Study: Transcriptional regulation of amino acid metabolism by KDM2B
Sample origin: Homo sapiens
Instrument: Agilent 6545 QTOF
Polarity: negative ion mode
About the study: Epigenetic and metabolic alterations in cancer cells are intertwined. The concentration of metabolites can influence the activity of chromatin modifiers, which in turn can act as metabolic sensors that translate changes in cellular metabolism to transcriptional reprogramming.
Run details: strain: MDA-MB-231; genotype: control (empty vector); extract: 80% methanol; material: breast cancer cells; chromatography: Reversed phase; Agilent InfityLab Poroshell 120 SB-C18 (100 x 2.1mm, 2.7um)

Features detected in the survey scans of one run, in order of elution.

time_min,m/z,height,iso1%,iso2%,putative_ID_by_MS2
0.98,174.955,4.5e6,-,-,
0.98,148.948,1.6e6,12,42,
0.99,158.977,2.3e7,12,15,
0.99,272.959,8.2e6,26,26,
0.99,130.982,2.3e6,13,15,
0.99,288.936,2.2e6,16,16,
0.99,386.939,2.2e6,41,39,
0.99,188.988,1.6e6,11,-,
0.99,402.917,1.0e6,33,31,
0.99,262.930,7.5e5,27,61,
0.99,218.999,7.2e5,11,16,
0.99,170.832,6.5e5,6,54,
0.99,142.982,5.3e5,-,-,
1.02,340.946,1.7e6,26,23,
1.02,356.923,6.2e5,-,-,
1.03,226.965,6.6e6,12,15,
1.03,544.908,9.7e5,33,-,
1.03,476.921,9.0e5,-,-,
1.03,242.943,8.6e5,-,-,
1.03,612.895,6.4e5,-,-,
1.03,310.930,5.7e5,-,-,
1.04,362.940,6.7e6,15,14,
1.04,294.953,5.4e6,14,12,
1.04,430.928,3.1e6,17,11,
1.04,498.915,2.4e6,20,12,
1.04,142.995,2.3e6,-,-,
1.04,566.904,2.1e6,24,16,
1.04,173.005,7.3e5,-,-,
1.04,514.893,5.8e5,-,-,
1.04,378.918,5.7e5,-,-,
1.04,210.983,5.6e5,-,-,
1.04,582.879,5.5e5,19,-,
1.05,634.892,1.7e6,21,16,
1.05,702.877,1.5e6,23,16,
1.05,770.865,1.0e6,26,-,
1.05,278.971,9.2e5,-,-,
1.05,346.958,8.7e5,-,-,
1.05,414.945,8.2e5,-,-,
1.05,550.920,7.4e5,-,-,
1.05,482.933,7.2e5,-,-,
1.05,838.853,5.8e5,31,-,
1.05,906.838,5.1e5,-,-,
1.06,384.936,2.1e7,6,-,
1.06,452.922,1.9e7,7,3,
1.06,588.898,1.7e7,8,3,
1.06,520.910,1.7e7,9,3,
1.06,656.884,1.3e7,11,-,
1.06,724.873,1.0e7,12,-,
1.06,792.858,6.9e6,14,-,
1.06,860.848,4.4e6,17,-,
1.06,690.878,3.8e6,11,-,
1.06,622.891,2.9e6,10,-,
1.06,758.867,2.9e6,-,-,
1.06,928.835,2.3e6,-,-,
1.06,826.852,1.9e6,-,-,
1.06,747.869,9.1e5,-,-,
1.06,679.883,9.0e5,56,-,
1.06,713.874,8.5e5,-,-,
1.06,725.373,8.1e5,-,-,
1.06,630.878,8.1e5,-,-,
1.06,691.381,7.8e5,54,-,
1.06,657.387,7.7e5,-,-,
1.06,759.368,7.6e5,-,-,
1.06,815.857,7.5e5,34,-,
1.06,554.903,7.4e5,-,-,
1.06,876.821,7.2e5,-,-,
1.06,793.362,6.8e5,143,-,
1.06,1030.818,6.6e5,-,-,
1.06,827.354,6.0e5,-,-,
1.06,623.393,5.9e5,51,-,
1.06,849.850,5.8e5,-,-,
1.07,112.984,5.4e7,2,1,
1.07,248.960,2.8e7,5,2,
1.07,316.948,2.5e7,6,2,
1.07,180.972,1.3e7,3,1,
1.07,338.988,5.6e6,-,-,C6H13O12P2-
1.07,536.884,2.1e6,-,-,
1.07,604.872,2.0e6,-,-,
1.07,672.859,1.8e6,-,-,
1.07,468.895,1.7e6,-,-,
1.07,400.909,1.6e6,-,-,
1.07,894.841,1.6e6,-,-,
1.07,996.823,1.5e6,-,-,
1.07,360.971,1.5e6,-,-,
1.07,698.865,1.3e6,-,-,
1.07,740.848,1.3e6,-,-,
1.07,732.861,1.2e6,-,-,
1.07,332.922,1.2e6,-,-,
1.07,808.834,1.1e6,-,-,
1.07,664.873,1.1e6,-,-,
1.07,800.848,1.1e6,-,-,
1.07,766.852,1.1e6,-,-,
1.07,1064.811,1.1e6,-,-,
1.07,428.958,1.1e6,-,-,
1.07,834.842,9.6e5,-,-,
1.07,264.934,8.2e5,-,-,
1.07,902.828,7.3e5,-,-,
1.07,589.399,5.0e5,-,-,
1.07,861.351,4.9e5,154,-,
1.07,944.806,4.9e5,-,-,
1.09,266.905,6.1e5,-,-,
1.10,164.956,2.4e7,-,-,
1.10,232.944,1.1e7,-,-,
1.10,254.926,6.6e6,-,-,
1.10,284.916,6.3e6,-,-,
1.10,300.932,4.4e6,-,-,
1.10,352.903,3.7e6,-,-,
1.10,176.935,3.5e6,-,-,
1.10,306.919,1.7e6,-,-,
1.11,96.968,7.9e7,-,-,
1.11,216.928,1.4e7,-,-,
1.11,222.915,6.5e6,-,-,
1.11,194.946,6.3e6,-,-,
1.11,142.974,3.7e6,-,-,
1.11,244.898,3.2e6,-,-,
1.11,342.875,2.8e6,-,-,
1.11,238.931,2.1e6,-,-,
1.11,312.886,2.1e6,-,-,
1.11,314.906,1.8e6,-,-,
1.11,170.943,1.5e6,-,-,
1.11,302.856,1.5e6,-,-,
1.11,198.917,1.3e6,-,-,
1.11,132.945,1.3e6,-,-,
1.11,304.853,1.1e6,-,-,
1.11,402.830,7.7e5,-,-,
1.11,98.972,5.8e5,-,-,
1.11,172.940,4.9e5,-,-,
1.12,102.955,1.4e7,-,-,
1.12,212.886,6.7e6,-,-,
1.12,104.952,4.7e6,-,-,
1.12,234.868,3.2e6,-,-,
1.12,236.865,1.9e6,-,-,
1.12,228.902,1.6e6,-,-,
1.12,352.783,1.4e6,-,-,
1.12,340.830,1.4e6,-,-,
1.12,294.825,1.2e6,-,-,
1.12,230.899,1.0e6,-,-,
1.12,398.789,1.0e6,-,-,
1.12,362.812,7.7e5,-,-,
1.12,590.657,5.7e5,-,-,
1.13,410.742,1.6e6,-,-,
1.13,470.697,1.0e6,-,-,
1.19,92.927,1.1e8,-,-,
1.19,94.924,8.0e7,-,-,
1.19,152.882,1.5e7,-,-,
1.19,150.886,1.5e7,-,-,
1.19,208.844,8.7e6,-,-,
1.19,278.829,7.0e6,-,-,
1.19,276.832,5.6e6,-,-,
1.19,218.873,5.4e6,-,-,
1.19,220.870,4.3e6,-,-,
1.19,336.788,4.2e6,-,-,
1.19,280.826,3.6e6,-,-,
1.19,338.785,2.8e6,-,-,
1.19,160.914,2.7e6,-,-,
1.19,284.774,2.4e6,-,-,
1.19,108.900,2.4e6,-,-,
1.19,334.791,2.4e6,-,-,
1.19,394.747,2.3e6,-,-,
1.19,452.705,2.2e6,-,-,
1.19,396.744,1.9e6,-,-,
1.19,454.703,1.8e6,-,-,
1.19,162.911,1.8e6,-,-,
1.19,286.772,1.7e6,-,-,
1.19,512.662,1.6e6,-,-,
1.19,222.868,1.5e6,-,-,
1.19,510.664,1.4e6,-,-,
1.19,288.859,1.4e6,-,-,
1.19,282.778,1.4e6,-,-,
1.19,392.751,1.4e6,-,-,
1.19,110.897,1.4e6,-,-,
1.19,570.619,1.3e6,-,-,
1.19,468.701,1.3e6,-,-,
1.19,526.659,1.2e6,-,-,
1.19,342.733,1.2e6,-,-,
1.19,346.817,1.1e6,-,-,
1.19,568.623,1.1e6,-,-,
1.19,528.655,1.1e6,-,-,
1.19,576.565,1.1e6,-,-,
1.19,402.688,1.1e6,-,-,
1.19,412.739,1.1e6,-,-,
1.19,344.730,1.0e6,-,-,
1.19,618.549,1.0e6,27,101,
1.19,794.422,1.0e6,-,-,
1.19,408.745,9.9e5,-,-,
1.19,450.710,9.8e5,-,-,
1.19,518.606,9.7e5,-,-,
1.19,226.816,9.2e5,-,-,
1.19,796.422,8.8e5,-,-,
1.19,230.899,8.8e5,-,-,
1.19,460.647,8.7e5,-,-,
1.19,458.651,8.7e5,-,-,
1.19,400.692,8.4e5,-,-,
1.19,456.699,8.4e5,-,-,
1.19,578.562,8.4e5,-,-,
1.19,572.619,8.3e5,-,-,
1.19,516.610,8.2e5,-,-,
1.19,584.618,7.7e5,-,-,
1.19,224.819,7.6e5,-,-,
1.19,566.629,7.4e5,-,-,
1.19,628.578,7.2e5,-,-,
1.19,464.732,6.9e5,-,-,
1.19,348.813,6.9e5,-,-,
1.19,644.574,6.9e5,28,71,
1.19,626.583,6.6e5,-,-,
1.19,399.727,6.5e5,-,-,
1.19,520.603,6.5e5,-,-,
1.19,588.613,6.4e5,-,-,
1.19,462.645,6.2e5,-,-,
1.19,792.424,6.1e5,-,-,
1.19,544.625,6.0e5,-,-,
1.19,810.397,5.9e5,-,-,
1.19,676.508,5.7e5,-,-,
1.19,296.801,5.7e5,-,-,
1.19,630.577,5.6e5,-,-,
1.19,580.560,5.6e5,-,-,
1.19,678.505,5.4e5,-,-,
1.19,466.703,5.4e5,-,-,
1.19,642.578,5.4e5,31,-,
1.19,168.856,5.3e5,-,-,
1.19,622.591,5.3e5,-,-,
1.19,455.689,5.1e5,-,-,
1.19,812.393,5.1e5,-,-,
1.19,494.652,5.0e5,-,-,
1.19,636.522,4.9e5,-,-,
1.19,484.669,4.9e5,-,-,
1.19,634.525,4.8e5,-,-,
1.20,268.801,1.8e7,-,-,
1.20,270.798,1.2e7,-,-,
1.20,266.804,1.1e7,-,-,
1.20,210.842,1.1e7,-,-,
1.20,326.760,6.4e6,-,-,
1.20,328.756,5.3e6,-,-,
1.20,384.718,3.6e6,6,104,
1.20,324.762,3.3e6,-,-,
1.20,502.632,3.2e6,-,-,
1.20,444.673,3.0e6,-,-,
1.20,442.677,2.9e6,-,-,
1.20,560.590,2.6e6,11,84,
1.20,500.635,2.1e6,12,-,
1.20,446.670,2.0e6,-,-,
1.20,558.594,1.9e6,12,-,
1.20,382.721,1.6e6,-,-,
1.20,564.584,1.3e6,-,-,
1.20,440.680,1.1e6,-,-,
1.20,508.670,9.8e5,-,-,
1.20,586.614,9.3e5,-,-,
1.20,397.730,9.2e5,-,-,
1.20,485.666,8.6e5,-,-,
1.20,498.638,7.0e5,-,-,
1.20,573.604,6.3e5,-,-,
1.20,556.595,5.9e5,-,-,
1.20,616.551,5.9e5,-,-,
1.20,574.569,5.6e5,-,-,
1.20,487.665,5.4e5,-,-,
1.20,369.749,5.3e5,-,-,
1.20,798.417,4.9e5,-,-,
1.20,624.586,4.8e5,-,-,
1.21,330.801,4.9e6,-,-,
1.21,388.760,4.3e6,-,-,
1.21,390.757,2.9e6,-,-,
1.21,506.673,1.5e6,-,-,
1.21,401.859,7.1e5,-,-,
1.21,399.862,6.6e5,-,-,
1.21,459.818,5.4e5,-,-,
1.21,429.729,5.3e5,-,-,
1.22,145.061,9.8e6,-,-,
1.22,272.842,7.5e6,-,-,
1.22,283.945,1.9e6,-,-,
1.22,450.761,1.3e6,-,-,
1.22,285.942,1.3e6,-,-,
1.22,181.965,1.2e6,-,-,
1.22,260.979,1.1e6,-,-,
1.22,181.038,1.1e6,-,-,
1.22,203.020,9.7e5,-,-,
1.22,262.976,7.1e5,-,-,
1.22,343.901,5.7e5,-,-,
1.22,341.903,5.5e5,-,-,
1.22,321.919,5.4e5,-,-,
1.22,319.922,4.9e5,-,-,
1.23,215.032,7.5e7,6,33,
1.23,212.886,1.3e7,-,-,
1.23,156.924,1.2e7,-,-,
1.23,204.003,1.1e7,6,35,
1.23,225.986,4.2e6,5,33,
1.23,124.006,3.7e6,-,-,
1.23,392.801,2.6e6,-,-,
1.23,248.863,2.6e6,-,-,
1.23,250.860,2.5e6,-,-,
1.23,132.029,1.9e6,-,-,
1.23,168.042,1.7e6,-,-,
1.23,261.963,1.7e6,-,-,
1.23,345.945,1.4e6,-,-,
1.23,381.921,1.3e6,-,-,
1.23,263.960,1.2e6,-,-,
1.23,136.916,1.2e6,-,-,
1.23,448.763,1.1e6,-,-,
1.23,403.904,1.0e6,-,-,
1.23,220.032,1.0e6,-,-,
1.23,118.049,9.3e5,-,-,
1.23,288.817,7.0e5,-,-,
1.23,405.901,6.4e5,-,-,
1.23,512.760,6.1e5,-,-,
1.23,395.953,5.5e5,-,-,
1.23,219.045,5.5e5,-,-,
1.23,337.994,5.0e5,-,-,
1.23,228.860,4.9e5,-,-,
1.24,146.045,7.6e7,6,1,
1.24,154.927,3.7e7,-,-,
1.24,132.945,2.3e7,-,-,
1.24,266.005,8.4e6,7,-,
1.24,274.887,7.8e6,-,-,
1.24,244.022,5.7e6,-,-,
1.24,332.845,4.4e6,-,-,
1.24,126.904,3.3e6,-,-,
1.24,334.843,2.8e6,-,-,
1.24,80.973,2.7e6,-,-,
1.24,363.982,2.7e6,8,-,
1.24,385.964,2.5e6,7,-,
1.24,128.034,2.5e6,5,-,
1.24,276.883,2.5e6,-,-,
1.24,102.054,2.4e6,-,-,
1.24,323.963,1.6e6,-,-,
1.24,310.864,1.5e6,-,-,
1.24,277.033,1.4e6,-,-,
1.24,287.986,1.3e6,-,-,
1.24,452.805,1.3e6,-,-,
1.24,443.922,1.2e6,-,-,
1.24,280.036,1.1e6,-,-,
1.24,312.860,1.1e6,-,-,
1.24,505.922,9.7e5,-,-,
1.24,292.072,9.6e5,-,-,
1.24,170.901,9.0e5,-,-,
1.24,383.918,7.9e5,-,-,
1.24,326.109,7.4e5,-,-,
1.24,187.037,7.2e5,-,-,
1.24,243.038,6.5e5,-,-,
1.24,407.946,5.6e5,-,-,
1.24,245.043,5.4e5,-,-,
1.24,367.105,5.0e5,-,-,
1.24,378.012,5.0e5,-,-,
1.24,465.903,4.9e5,-,-,
1.24,347.942,4.9e5,-,-,
1.24,301.981,4.8e5,-,-,
1.24,445.918,4.8e5,-,-,
1.24,325.960,4.8e5,-,-,
1.26,96.968,1.0e8,0,1,
1.26,194.945,2.0e7,-,-,
1.26,216.927,1.4e7,-,-,
1.26,314.905,5.9e6,-,-,
1.26,336.887,4.7e6,-,-,
1.26,176.935,4.4e6,-,-,
1.26,394.845,2.8e6,-,-,
1.26,252.905,2.7e6,-,-,
1.26,434.864,2.5e6,-,-,
1.26,142.974,2.3e6,-,-,
1.26,292.923,2.3e6,-,-,
1.26,412.882,2.1e6,-,-,
1.26,82.970,2.1e6,-,-,
1.26,456.847,1.4e6,-,-,
1.26,396.843,9.5e5,-,-,
1.26,198.917,9.4e5,-,-,
1.26,254.902,9.1e5,-,-,
1.26,483.939,9.0e5,-,-,
1.26,514.804,9.0e5,-,-,
1.26,334.991,8.8e5,-,-,
1.26,554.822,7.8e5,-,-,
1.26,510.762,7.0e5,-,-,
1.26,576.806,6.8e5,-,-,
1.26,372.863,6.7e5,-,-,
1.26,290.861,5.1e5,-,-,
1.26,179.055,4.9e5,-,-,
1.26,572.764,4.8e5,-,-,
1.27,135.029,9.6e6,4,1,
1.27,454.802,9.2e5,-,-,
1.28,84.950,5.5e5,-,-,
1.29,130.061,5.4e5,-,-,
1.30,308.098,2.2e6,13,-,C11H18NO9-
1.30,197.807,2.0e6,-,-,
1.30,184.984,1.9e6,-,-,
1.30,195.810,1.5e6,-,-,
1.30,168.990,1.3e6,4,-,
1.30,199.804,9.7e5,-,-,
1.31,256.059,1.1e7,8,33,
1.31,166.974,1.8e6,-,-,
1.31,162.838,1.2e6,-,-,
1.32,160.841,1.2e6,-,-,
1.32,402.011,5.8e5,-,-,
1.34,177.033,3.4e6,5,-,
1.34,338.988,1.3e6,8,-,
1.34,726.033,9.3e5,19,7,
1.34,160.060,8.9e5,-,-,
1.34,213.010,6.9e5,-,-,
1.35,748.015,7.5e5,20,7,
1.36,606.076,2.0e7,20,5,
1.37,628.055,5.2e6,20,5,
1.37,686.015,2.0e6,23,29,
1.37,347.074,6.9e5,-,-,
1.37,743.975,6.6e5,28,68,
1.39,578.014,4.8e5,37,-,
